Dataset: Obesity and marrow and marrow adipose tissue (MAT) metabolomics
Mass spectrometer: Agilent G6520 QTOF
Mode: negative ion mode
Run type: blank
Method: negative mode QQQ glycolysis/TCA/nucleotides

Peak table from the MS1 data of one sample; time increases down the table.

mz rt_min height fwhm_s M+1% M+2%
388.1 0.21 3.4e2 8 - -
365.9 0.28 4.7e2 24 - -
277.1 0.30 3.4e2 8 - -
352.9 0.31 4.4e2 9 - -
171.1 0.33 5.4e2 10 - -
153.9 0.33 2.9e2 10 - -
488.3 0.35 2.6e2 7 - -
275.1 0.36 3.2e2 9 - -
231.0 0.36 2.7e2 9 - -
500.3 0.40 5.5e2 6 - -
645.0 0.40 5.1e2 4 - -
530.3 0.40 5.0e2 7 - -
303.2 0.40 5.0e2 4 - -
519.0 0.41 4.7e2 4 - -
130.1 0.43 4.2e2 6 - -
294.9 0.46 3.8e2 12 - -
274.0 0.50 4.2e2 10 - -
231.0 0.53 4.8e2 6 - -
350.9 0.53 3.0e2 6 - -
501.3 0.55 4.1e2 6 - -
157.1 0.56 5.0e2 9 - -
515.3 0.58 4.2e2 12 - -
365.9 0.61 4.6e2 20 - -
277.0 0.66 4.0e2 26 - -
381.0 0.66 4.0e2 26 - -
471.9 0.66 3.2e2 15 - -
337.9 0.68 3.0e2 8 - -
332.9 0.71 3.7e2 6 - -
486.2 0.74 4.2e2 43 - -
208.1 0.74 3.7e2 7 - -
444.2 0.74 3.5e2 13 - -
171.1 0.76 4.9e2 20 - -
314.9 0.78 4.3e2 36 - -
474.8 0.79 4.5e2 9 - -
501.3 0.79 3.7e2 23 - -
153.9 0.81 4.6e2 16 - -
341.0 0.81 3.4e2 24 - -
131.0 0.89 3.9e2 30 - -
111.0 0.91 4.7e2 9 - -
112.1 0.91 4.3e2 19 - -
